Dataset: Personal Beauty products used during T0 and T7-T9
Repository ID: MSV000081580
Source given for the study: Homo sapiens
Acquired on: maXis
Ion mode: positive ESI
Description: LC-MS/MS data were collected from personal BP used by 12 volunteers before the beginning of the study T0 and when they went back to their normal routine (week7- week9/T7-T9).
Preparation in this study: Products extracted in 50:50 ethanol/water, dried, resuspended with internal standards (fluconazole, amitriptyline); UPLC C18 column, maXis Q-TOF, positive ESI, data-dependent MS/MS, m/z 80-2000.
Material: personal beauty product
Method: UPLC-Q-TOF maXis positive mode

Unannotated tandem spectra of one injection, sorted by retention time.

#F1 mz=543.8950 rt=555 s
535.879 999
535.383 993
133.086 799
90.977 690
364.709 527
395.232 527
177.114 502
392.319 484
541.420 484
144.075 472

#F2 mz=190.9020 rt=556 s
190.899 999
132.987 299
150.103 263
93.985 257
173.033 233

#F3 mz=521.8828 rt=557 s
190.903 999
188.104 897
237.228 863
232.130 806
521.877 806
331.855 760
184.884 749
511.883 749
231.933 726
181.968 715

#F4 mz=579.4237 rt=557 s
579.430 999
434.705 551
295.154 523
401.891 482
410.771 448
206.901 407
269.135 407
285.010 400
139.150 393
311.300 393

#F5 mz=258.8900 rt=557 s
235.896 999
161.096 580
257.159 473
194.868 455
90.977 375
243.128 330
237.902 321
132.987 303
191.891 277
239.918 277

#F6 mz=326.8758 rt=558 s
90.978 999
158.961 810
210.895 482
126.967 461
233.896 440
279.903 433
108.997 419
269.141 419
240.870 412
325.179 363

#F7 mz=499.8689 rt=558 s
158.961 999
162.911 832
320.870 756
461.444 730
210.116 717
351.204 679
184.881 640
358.152 640
415.770 640
190.903 627

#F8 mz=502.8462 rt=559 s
144.075 999
487.817 944
434.373 911
501.336 856
491.349 813
177.107 791
275.126 680
252.882 626
328.265 626
342.275 626

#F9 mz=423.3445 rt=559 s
423.340 999
151.103 260
184.887 260
377.840 244
401.779 244
394.244 235
233.902 227
216.922 219
202.897 215
355.808 206

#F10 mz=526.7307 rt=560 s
190.905 999
487.374 768
147.006 627
203.053 553
414.705 503
524.331 495
208.912 479
381.329 446
393.770 438
457.719 405

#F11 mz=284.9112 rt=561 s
240.882 999
233.904 707
218.918 637
95.085 619
158.964 610
263.913 548
279.074 539
216.934 521
261.901 513
240.227 477

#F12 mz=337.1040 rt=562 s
337.103 999
319.282 633
167.930 366
267.089 335
318.310 323
185.888 310
155.028 298
296.142 298
151.008 292
190.903 254

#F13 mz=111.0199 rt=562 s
97.008 999
100.015 982
106.015 877
109.019 833
88.002 677
111.019 672
103.011 383
75.885 355
101.011 322
98.007 233

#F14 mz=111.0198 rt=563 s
88.004 999
97.007 694
100.010 636
111.020 619
101.011 586
79.993 537
106.014 528
92.002 520
109.020 495
101.960 405

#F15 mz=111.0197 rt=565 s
111.019 999
100.010 906
92.945 599
100.136 586

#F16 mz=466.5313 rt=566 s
466.538 999
118.975 283
326.815 210
205.129 200
267.104 186
88.049 176
87.976 170
352.800 140
423.368 140
284.812 137

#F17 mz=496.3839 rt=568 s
496.385 999
158.964 419
147.122 256
200.847 229
250.118 206
493.211 203
284.815 190
479.419 190
245.063 184
301.375 184

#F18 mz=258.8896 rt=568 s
90.977 999
218.885 417
241.194 337
211.117 308
132.987 257
225.153 177
104.008 120
181.888 34

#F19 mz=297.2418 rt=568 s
297.241 999
184.887 807
252.876 553
90.978 446
80.946 430
219.174 346
281.247 269
295.298 230
252.911 207

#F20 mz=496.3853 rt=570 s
496.383 999
430.933 421
146.912 343
344.762 325
493.830 325
493.300 319
226.957 313
240.799 313
362.942 313
184.884 307

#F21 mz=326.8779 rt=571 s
90.978 999
158.964 735
202.861 305
259.882 296
163.121 269
228.906 246
282.282 233
280.911 229
325.263 229
256.827 224

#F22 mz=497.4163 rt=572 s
497.419 999
495.381 216
133.083 155
226.947 96
312.893 88
405.878 83
267.868 79
302.827 74
268.265 73
294.888 73

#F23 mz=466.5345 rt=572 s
466.534 999
184.884 320
358.837 187
339.193 174
232.069 171
252.200 156
447.405 152
451.396 149
185.888 146
297.869 140

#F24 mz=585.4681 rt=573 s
583.451 999
585.469 599
158.966 373
177.112 351
182.897 330
338.794 330
369.795 324
115.072 308
195.999 297
327.199 292

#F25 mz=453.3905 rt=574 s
453.394 999
254.246 271
226.219 174
284.813 115
213.115 101
90.976 95
246.228 93
372.780 93
413.265 88
404.918 86

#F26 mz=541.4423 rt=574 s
539.432 999
285.286 781
238.903 712
306.909 633
488.696 574
220.034 544
341.162 544
369.834 544
421.232 544
283.185 504

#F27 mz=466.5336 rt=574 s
466.537 999
285.807 243
295.001 180
410.014 149
242.285 146
464.850 137
282.813 135
353.794 127
150.949 122
158.961 122

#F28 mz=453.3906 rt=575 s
453.395 999
254.246 453
272.259 240
226.215 155
216.919 141
243.125 128
226.246 120
254.199 97
244.127 96
158.963 87

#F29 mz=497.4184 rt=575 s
497.424 999
495.492 514
158.965 438
451.409 438
190.904 426
241.031 420
135.003 390
355.145 390
259.222 384
369.784 384

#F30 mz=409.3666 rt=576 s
409.362 999
367.219 666
107.964 655
371.173 655
363.304 621
378.900 611
80.947 577
352.244 555
243.934 477
270.981 477

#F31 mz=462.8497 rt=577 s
286.260 999
85.099 951
178.932 936
90.976 919
242.855 919
252.876 919
388.048 919
226.951 840
271.977 840
285.259 840

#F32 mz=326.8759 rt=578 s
90.975 999
158.886 408
261.899 373
107.968 339
91.978 321
160.915 321
190.020 321
256.901 316
136.074 310
280.907 310

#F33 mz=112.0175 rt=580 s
91.006 999
100.011 937
110.020 890
92.951 828
101.009 281

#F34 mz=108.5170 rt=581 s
107.968 999
108.080 728

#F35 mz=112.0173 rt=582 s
97.008 999
109.022 895
110.012 865

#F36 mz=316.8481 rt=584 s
80.947 999
230.883 554
148.934 545
184.889 518
314.964 436
272.816 409
315.170 354
177.933 345
291.148 345
142.066 164

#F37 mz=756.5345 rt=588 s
754.557 999
216.893 909
216.921 779
124.085 700
693.421 689
353.207 669
670.467 629
755.002 619
753.558 609
356.285 599

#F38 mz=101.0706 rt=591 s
101.068 999
92.644 276
80.567 30

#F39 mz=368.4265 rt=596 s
368.425 999
253.889 171
324.331 168
323.095 163
325.329 163
349.191 144
330.882 133
184.069 130
320.859 130
248.244 125

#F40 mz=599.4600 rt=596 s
599.454 999
177.112 689
430.916 655
591.436 579
232.936 558
212.135 551
297.945 544
311.297 538
91.076 496
591.989 475

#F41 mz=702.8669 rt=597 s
226.952 999
430.916 554
362.924 514
329.859 387
418.877 381
700.655 364
382.810 335
227.960 329
90.976 312
228.954 312

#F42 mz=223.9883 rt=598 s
161.973 999
184.985 930
143.959 818
200.972 627
155.974 584
116.974 571
171.980 536
140.995 528
182.986 515
132.967 428

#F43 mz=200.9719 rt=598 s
200.973 999
184.987 481
135.944 418
176.972 401
137.961 397
158.965 385
161.970 385
132.976 293
174.994 293
142.975 289

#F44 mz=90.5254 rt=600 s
88.022 999
87.003 355
79.017 260
88.008 183
80.018 92
89.024 55
88.992 52

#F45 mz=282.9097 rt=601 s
259.895 999
190.875 840
236.880 611
208.884 580
231.899 449
241.882 419
213.891 363
218.866 357
232.909 312
96.941 246
